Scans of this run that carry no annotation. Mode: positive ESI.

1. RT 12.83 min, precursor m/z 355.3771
ion 83.086: 41
ion 95.085: 30
ion 97.101: 57
ion 100.075: 30
ion 111.116: 46
ion 114.091: 39
ion 135.117: 36
ion 142.123: 31
ion 149.133: 39
ion 303.305: 108
ion 321.316: 237
ion 322.319: 49
ion 338.343: 999
ion 339.346: 286
ion 340.349: 34

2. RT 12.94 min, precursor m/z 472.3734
ion 153.055: 827
ion 154.058: 87
ion 171.066: 657
ion 172.070: 58
ion 283.190: 999
ion 284.195: 197
ion 285.203: 44
ion 325.199: 34
ion 343.213: 40
ion 395.315: 59
ion 455.336: 137
ion 456.343: 49

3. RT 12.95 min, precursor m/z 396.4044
ion 97.102: 38
ion 303.305: 57
ion 321.318: 116
ion 337.275: 82
ion 338.279: 36
ion 338.342: 999
ion 338.395: 41
ion 339.347: 137
ion 379.251: 46

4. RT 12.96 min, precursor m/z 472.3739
ion 153.055: 823
ion 154.057: 90
ion 171.065: 658
ion 172.070: 34
ion 283.190: 999
ion 284.193: 192
ion 325.198: 50
ion 343.210: 32
ion 395.317: 37
ion 455.335: 130
ion 456.333: 36

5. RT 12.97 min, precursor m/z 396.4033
ion 142.124: 35
ion 321.317: 199
ion 322.327: 44
ion 337.272: 304
ion 338.274: 87
ion 338.342: 999
ion 339.346: 158
ion 379.246: 34

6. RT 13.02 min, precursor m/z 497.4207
ion 81.069: 847
ion 89.063: 377
ion 93.069: 328
ion 105.075: 338
ion 108.089: 377
ion 109.099: 754
ion 110.101: 595
ion 119.108: 377
ion 131.082: 382
ion 135.120: 540
ion 137.132: 715
ion 138.137: 420
ion 147.117: 682
ion 149.134: 404
ion 151.148: 606
ion 161.132: 999
ion 165.129: 399
ion 179.185: 366
ion 183.054: 377
ion 184.852: 377
ion 191.178: 928
ion 207.180: 344
ion 219.205: 994
ion 230.018: 377
ion 249.172: 442
ion 439.345: 922
ion 440.371: 338
ion 479.312: 366

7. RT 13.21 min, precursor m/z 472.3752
ion 153.056: 223
ion 155.071: 70
ion 171.066: 999
ion 172.068: 105
ion 173.080: 76
ion 283.190: 161
ion 284.196: 39
ion 285.207: 83
ion 395.314: 58

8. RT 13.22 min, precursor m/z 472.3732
ion 153.054: 252
ion 155.070: 73
ion 171.066: 999
ion 172.070: 102
ion 173.080: 51
ion 189.076: 31
ion 283.190: 185
ion 284.194: 39
ion 285.204: 69
ion 395.315: 94

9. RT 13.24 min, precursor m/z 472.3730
ion 153.055: 221
ion 155.070: 37
ion 171.066: 999
ion 172.069: 94
ion 173.079: 34
ion 189.077: 32
ion 283.192: 201
ion 284.195: 55
ion 285.204: 39
ion 395.315: 86

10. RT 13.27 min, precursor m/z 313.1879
ion 105.071: 153
ion 123.043: 300
ion 123.080: 403
ion 135.081: 212
ion 143.085: 205
ion 147.081: 139
ion 159.079: 222
ion 163.111: 381
ion 171.081: 341
ion 171.115: 137
ion 183.120: 170
ion 189.126: 193
ion 193.102: 149
ion 195.114: 250
ion 199.110: 158
ion 207.120: 307
ion 209.093: 150
ion 211.111: 346
ion 217.124: 141
ion 225.127: 552
ion 229.125: 135
ion 237.123: 209
ion 239.180: 193
ion 249.161: 208
ion 253.122: 391
ion 267.176: 492
ion 277.156: 296
ion 295.169: 999

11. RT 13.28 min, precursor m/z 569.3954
ion 139.111: 69
ion 147.081: 73
ion 159.079: 68
ion 171.082: 82
ion 181.104: 71
ion 193.088: 85
ion 195.115: 72
ion 197.097: 87
ion 199.111: 87
ion 207.118: 120
ion 209.096: 118
ion 211.110: 94
ion 213.093: 67
ion 221.189: 218
ion 225.128: 122
ion 237.130: 93
ion 239.184: 74
ion 249.164: 145
ion 251.145: 225
ion 253.122: 108
ion 253.161: 70
ion 265.157: 66
ion 267.174: 191
ion 277.159: 161
ion 295.170: 553
ion 296.172: 110
ion 313.180: 999
ion 314.183: 169

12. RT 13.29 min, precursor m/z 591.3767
ion 313.180: 175
ion 314.184: 217
ion 315.187: 50
ion 335.157: 91
ion 353.173: 999
ion 354.175: 228

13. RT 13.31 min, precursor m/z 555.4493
ion 190.121: 34
ion 208.133: 34
ion 234.111: 31
ion 236.128: 209
ion 252.123: 36
ion 254.140: 999
ion 255.142: 160
ion 366.266: 75

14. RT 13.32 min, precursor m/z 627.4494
ion 88.076: 999
ion 151.151: 97
ion 159.077: 224
ion 201.091: 604
ion 219.098: 531
ion 219.179: 274
ion 220.105: 161
ion 221.144: 143
ion 235.136: 120
ion 237.143: 114
ion 245.118: 161
ion 266.137: 359
ion 275.162: 669
ion 276.163: 268
ion 284.149: 95
ion 299.293: 135
ion 308.151: 135
ion 309.130: 343
ion 331.230: 431
ion 366.187: 99
ion 378.272: 224
ion 385.167: 561
ion 410.377: 140
ion 413.259: 138
ion 441.223: 289
ion 551.401: 146
ion 568.409: 131
ion 627.443: 180

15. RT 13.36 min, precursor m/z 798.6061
ion 113.133: 253
ion 149.024: 993
ion 150.027: 89
ion 167.035: 389
ion 168.038: 36
ion 261.150: 112
ion 279.160: 301
ion 280.164: 49
ion 391.286: 999
ion 392.289: 249

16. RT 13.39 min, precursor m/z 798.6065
ion 113.133: 205
ion 149.024: 833
ion 150.027: 79
ion 167.035: 314
ion 261.150: 104
ion 279.160: 257
ion 280.163: 45
ion 391.286: 999
ion 392.288: 218

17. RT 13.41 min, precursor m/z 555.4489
ion 236.129: 339
ion 237.132: 49
ion 252.124: 52
ion 254.140: 999
ion 255.143: 164
ion 366.264: 133
ion 367.267: 31

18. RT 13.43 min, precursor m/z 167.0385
ion 84.044: 37
ion 98.042: 32
ion 121.027: 39
ion 121.140: 32
ion 125.074: 109
ion 126.093: 35
ion 138.101: 31
ion 139.072: 30
ion 139.103: 33
ion 149.023: 999
ion 149.099: 37
ion 150.027: 55
ion 150.076: 65
ion 151.097: 31

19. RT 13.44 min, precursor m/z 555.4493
ion 208.133: 40
ion 236.129: 576
ion 237.131: 85
ion 252.124: 64
ion 254.139: 999
ion 255.142: 148
ion 366.264: 239
ion 367.266: 54

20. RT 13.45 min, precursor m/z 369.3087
ion 99.043: 203
ion 127.039: 999
ion 128.042: 76
ion 145.051: 253
ion 257.174: 40

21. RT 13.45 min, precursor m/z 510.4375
ion 127.037: 38
ion 129.105: 43
ion 149.019: 50
ion 156.822: 39
ion 164.930: 34
ion 171.133: 51
ion 191.178: 34
ion 219.175: 35
ion 233.088: 33
ion 421.163: 34
ion 457.807: 32
ion 491.424: 117
ion 492.428: 53
ion 494.811: 31
ion 495.397: 40
ion 508.423: 65
ion 508.545: 999

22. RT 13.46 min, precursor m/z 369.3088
ion 99.043: 183
ion 127.039: 999
ion 128.042: 80
ion 145.050: 286
ion 146.053: 31
ion 257.176: 60

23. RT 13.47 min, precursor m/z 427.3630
ion 88.074: 108
ion 95.085: 122
ion 107.083: 170
ion 109.099: 247
ion 121.101: 82
ion 123.115: 146
ion 135.115: 210
ion 163.148: 318
ion 165.162: 89
ion 171.114: 80
ion 173.133: 116
ion 175.152: 85
ion 191.176: 137
ion 206.200: 91
ion 215.185: 139
ion 217.193: 110
ion 250.168: 99
ion 271.240: 81
ion 324.324: 199
ion 330.294: 108
ion 391.285: 80
ion 391.357: 999
ion 392.362: 460
ion 393.363: 96
ion 393.399: 109
ion 409.368: 93
ion 411.375: 122
ion 425.375: 208

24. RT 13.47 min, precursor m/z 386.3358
ion 99.043: 113
ion 113.132: 47
ion 127.039: 999
ion 128.042: 74
ion 145.050: 423
ion 146.054: 33
ion 239.165: 38
ion 257.175: 171
ion 369.300: 70

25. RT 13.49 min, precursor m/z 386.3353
ion 99.044: 84
ion 113.131: 45
ion 127.039: 999
ion 128.042: 72
ion 145.050: 418
ion 239.166: 39
ion 257.175: 144
ion 369.300: 70

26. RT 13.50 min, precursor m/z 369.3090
ion 99.044: 172
ion 127.039: 999
ion 128.042: 58
ion 145.049: 233

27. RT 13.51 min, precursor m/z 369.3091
ion 99.044: 148
ion 127.039: 999
ion 128.042: 63
ion 145.050: 237
ion 257.178: 52

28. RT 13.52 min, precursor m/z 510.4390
ion 81.070: 44
ion 210.117: 41
ion 491.423: 68
ion 508.544: 999

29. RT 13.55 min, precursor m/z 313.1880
ion 93.072: 125
ion 107.086: 142
ion 121.065: 139
ion 121.100: 95
ion 123.081: 244
ion 135.081: 149
ion 145.101: 197
ion 147.082: 92
ion 157.101: 106
ion 159.078: 137
ion 163.114: 167
ion 169.104: 119
ion 171.079: 192
ion 173.096: 110
ion 187.112: 89
ion 191.106: 140
ion 207.116: 329
ion 211.112: 200
ion 217.123: 131
ion 225.127: 167
ion 235.111: 110
ion 249.166: 140
ion 253.120: 194
ion 254.130: 114
ion 267.173: 280
ion 285.181: 102
ion 295.170: 999
ion 296.174: 166

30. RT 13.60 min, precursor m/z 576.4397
ion 267.176: 61
ion 285.186: 42
ion 295.170: 146
ion 313.181: 999
ion 314.185: 193

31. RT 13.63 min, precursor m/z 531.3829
ion 88.077: 862
ion 89.076: 95
ion 106.986: 53
ion 123.116: 52
ion 175.150: 51
ion 184.106: 69
ion 201.162: 65
ion 209.105: 51
ion 209.159: 51
ion 233.186: 54
ion 263.176: 58
ion 265.060: 59
ion 277.146: 55
ion 321.275: 79
ion 326.828: 57
ion 329.208: 69
ion 390.810: 74
ion 411.392: 75
ion 417.247: 107
ion 418.174: 52
ion 452.391: 89
ion 463.161: 56
ion 473.322: 999
ion 473.918: 61
ion 474.339: 129
ion 489.352: 52
ion 508.924: 56
ion 529.432: 68

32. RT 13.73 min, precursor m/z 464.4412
ion 89.059: 197
ion 133.086: 115
ion 177.111: 102
ion 195.122: 305
ion 447.404: 999
ion 448.409: 228
ion 449.413: 42

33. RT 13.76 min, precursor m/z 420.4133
ion 89.059: 309
ion 107.072: 36
ion 133.085: 216
ion 151.097: 944
ion 152.101: 60
ion 341.338: 45
ion 360.321: 42
ion 403.378: 999
ion 404.383: 271
ion 405.398: 34

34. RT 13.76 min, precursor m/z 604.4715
ion 139.109: 68
ion 171.081: 108
ion 175.076: 144
ion 195.117: 70
ion 197.099: 66
ion 199.112: 119
ion 207.119: 85
ion 211.111: 137
ion 213.092: 72
ion 225.127: 104
ion 227.109: 82
ion 231.104: 159
ion 237.130: 125
ion 239.103: 87
ion 239.143: 113
ion 239.182: 94
ion 249.164: 88
ion 257.114: 62
ion 267.176: 345
ion 277.160: 151
ion 284.177: 68
ion 285.186: 142
ion 295.170: 999
ion 296.172: 184
ion 313.179: 593
ion 314.182: 198
ion 353.173: 666
ion 354.173: 78

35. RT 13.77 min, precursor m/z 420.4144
ion 71.086: 45
ion 89.059: 230
ion 90.062: 32
ion 107.072: 48
ion 133.085: 224
ion 151.096: 913
ion 152.099: 61
ion 403.378: 999
ion 404.382: 315
ion 405.386: 39

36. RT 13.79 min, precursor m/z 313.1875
ion 95.047: 177
ion 123.042: 354
ion 123.081: 448
ion 135.083: 219
ion 145.102: 295
ion 147.085: 253
ion 161.099: 338
ion 177.093: 219
ion 181.105: 249
ion 184.125: 305
ion 189.091: 227
ion 191.118: 232
ion 201.126: 285
ion 207.116: 443
ion 211.114: 361
ion 212.119: 237
ion 217.125: 353
ion 225.126: 546
ion 226.136: 224
ion 235.117: 365
ion 239.184: 213
ion 249.164: 238
ion 252.109: 226
ion 255.142: 254
ion 267.171: 564
ion 277.171: 264
ion 285.189: 243
ion 295.168: 999

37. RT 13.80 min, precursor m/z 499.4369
ion 77.879: 105
ion 89.057: 95
ion 109.102: 121
ion 127.113: 129
ion 133.101: 97
ion 135.122: 179
ion 149.129: 98
ion 163.153: 114
ion 165.160: 143
ion 168.040: 193
ion 175.149: 222
ion 177.166: 179
ion 201.160: 172
ion 227.186: 180
ion 231.132: 103
ion 231.215: 111
ion 252.983: 111
ion 255.204: 134
ion 271.248: 272
ion 301.245: 227
ion 407.367: 201
ion 423.364: 583
ion 424.363: 242
ion 425.369: 219
ion 441.372: 999
ion 465.385: 102
ion 480.741: 97
ion 497.382: 419

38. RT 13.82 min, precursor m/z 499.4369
ion 81.069: 155
ion 95.084: 112
ion 105.070: 106
ion 117.088: 115
ion 133.097: 144
ion 149.137: 168
ion 163.120: 133
ion 177.164: 211
ion 189.163: 139
ion 193.160: 203
ion 201.164: 163
ion 203.185: 314
ion 207.171: 125
ion 218.205: 115
ion 270.132: 117
ion 271.236: 170
ion 275.244: 123
ion 295.250: 104
ion 345.276: 107
ion 407.366: 232
ion 423.366: 287
ion 425.375: 277
ion 440.973: 102
ion 441.382: 999
ion 442.361: 183
ion 442.393: 120
ion 471.799: 106
ion 497.393: 166

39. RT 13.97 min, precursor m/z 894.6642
ion 714.578: 86
ion 715.583: 45
ion 716.579: 33
ion 732.589: 999
ion 733.592: 460
ion 734.588: 335
ion 735.589: 66

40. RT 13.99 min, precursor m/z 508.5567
ion 135.035: 47
ion 489.414: 999
ion 489.464: 65
ion 489.511: 102
ion 490.416: 510
ion 490.496: 54
ion 491.419: 278
ion 492.406: 53
ion 493.351: 63

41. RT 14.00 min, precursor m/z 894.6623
ion 280.266: 36
ion 714.580: 118
ion 715.580: 37
ion 732.587: 999
ion 733.593: 460
ion 734.590: 318
ion 735.588: 69

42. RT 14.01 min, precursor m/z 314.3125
ion 91.053: 106
ion 93.073: 111
ion 109.100: 230
ion 111.083: 277
ion 111.113: 244
ion 121.100: 185
ion 135.116: 345
ion 137.133: 228
ion 139.157: 158
ion 145.099: 157
ion 149.132: 180
ion 167.147: 168
ion 169.105: 148
ion 171.083: 151
ion 171.138: 128
ion 205.189: 128
ion 225.087: 148
ion 225.128: 144
ion 235.116: 151
ion 247.241: 999
ion 248.247: 529
ion 265.252: 290
ion 266.254: 241
ion 271.177: 161
ion 285.184: 174
ion 295.176: 163
ion 296.168: 156
ion 297.279: 275

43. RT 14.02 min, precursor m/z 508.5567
ion 447.355: 86
ion 471.410: 77
ion 475.398: 66
ion 489.414: 999
ion 490.415: 782
ion 491.420: 265
ion 491.472: 56
ion 492.420: 100

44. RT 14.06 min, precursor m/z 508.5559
ion 471.401: 51
ion 473.442: 59
ion 489.414: 999
ion 490.418: 514
ion 490.513: 51
ion 491.414: 351

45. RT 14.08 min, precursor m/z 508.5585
ion 256.267: 59
ion 471.408: 104
ion 472.408: 72
ion 489.323: 158
ion 489.417: 999
ion 490.415: 358
ion 491.420: 191
ion 506.840: 49

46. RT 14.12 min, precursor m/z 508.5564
ion 447.359: 114
ion 472.401: 60
ion 489.313: 153
ion 489.415: 999
ion 490.416: 285
ion 491.416: 271
ion 492.415: 61

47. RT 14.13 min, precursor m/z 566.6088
ion 83.021: 44
ion 85.102: 66
ion 88.078: 206
ion 107.085: 45
ion 109.103: 68
ion 123.120: 69
ion 135.118: 44
ion 151.119: 40
ion 177.163: 41
ion 191.182: 119
ion 206.156: 53
ion 209.164: 44
ion 218.210: 54
ion 219.136: 41
ion 227.206: 44
ion 236.215: 54
ion 264.125: 46
ion 295.164: 122
ion 299.310: 101
ion 313.181: 57
ion 425.373: 85
ion 426.390: 44
ion 508.548: 999
ion 509.548: 211
ion 547.441: 78
ion 548.427: 81
ion 548.500: 53
ion 550.429: 49

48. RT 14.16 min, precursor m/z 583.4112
ion 159.081: 115
ion 161.094: 66
ion 175.075: 64
ion 175.113: 53
ion 181.101: 61
ion 183.118: 61
ion 189.129: 54
ion 193.093: 72
ion 197.096: 68
ion 197.131: 56
ion 207.117: 165
ion 209.097: 87
ion 209.134: 71
ion 211.111: 68
ion 223.114: 74
ion 225.128: 100
ion 227.106: 55
ion 235.208: 235
ion 249.166: 105
ion 251.144: 210
ion 253.123: 99
ion 267.173: 241
ion 277.163: 122
ion 285.186: 83
ion 295.170: 408
ion 296.178: 72
ion 313.181: 999
ion 314.183: 157

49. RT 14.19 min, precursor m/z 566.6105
ion 83.022: 171
ion 121.101: 174
ion 123.119: 118
ion 159.078: 53
ion 195.093: 62
ion 207.128: 54
ion 213.128: 54
ion 222.104: 55
ion 235.209: 337
ion 253.124: 72
ion 267.177: 277
ion 268.178: 112
ion 277.161: 93
ion 295.172: 502
ion 296.171: 102
ion 299.310: 72
ion 313.178: 405
ion 407.371: 54
ion 425.384: 102
ion 507.376: 122
ion 508.546: 999
ion 508.617: 72
ion 508.656: 88
ion 509.397: 96
ion 509.548: 287
ion 547.371: 57
ion 547.436: 104
ion 548.457: 79

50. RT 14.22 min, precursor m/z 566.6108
ion 80.949: 71
ion 82.989: 48
ion 83.020: 232
ion 83.037: 62
ion 89.059: 106
ion 105.074: 53
ion 117.096: 55
ion 119.084: 51
ion 185.090: 53
ion 193.192: 48
ion 211.110: 55
ion 235.204: 78
ion 279.235: 52
ion 281.303: 58
ion 285.180: 48
ion 295.170: 106
ion 299.299: 134
ion 344.903: 57
ion 357.340: 48
ion 507.375: 51
ion 508.546: 999
ion 509.391: 248
ion 509.551: 223
ion 509.613: 51
ion 533.449: 69
ion 547.438: 194
ion 548.438: 161
ion 549.439: 69

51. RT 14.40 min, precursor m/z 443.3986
ion 95.085: 101
ion 109.101: 73
ion 119.086: 75
ion 121.101: 66
ion 135.116: 95
ion 145.101: 62
ion 147.117: 96
ion 149.134: 136
ion 159.117: 50
ion 161.131: 56
ion 163.151: 69
ion 165.127: 52
ion 175.147: 68
ion 177.164: 91
ion 201.165: 59
ion 205.195: 57
ion 215.176: 69
ion 259.241: 55
ion 263.236: 166
ion 303.231: 51
ion 317.246: 89
ion 397.383: 267
ion 398.391: 95
ion 407.368: 219
ion 408.368: 99
ion 415.397: 63
ion 425.377: 999
ion 426.383: 324

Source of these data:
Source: Euphorbia horrida
Acquired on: Maxis II q-TOF
Preparation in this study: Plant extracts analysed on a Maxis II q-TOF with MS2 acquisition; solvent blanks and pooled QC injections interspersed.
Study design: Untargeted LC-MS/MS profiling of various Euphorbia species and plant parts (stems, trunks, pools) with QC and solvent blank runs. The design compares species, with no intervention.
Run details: material: stem
Study: Various plant parts
MassIVE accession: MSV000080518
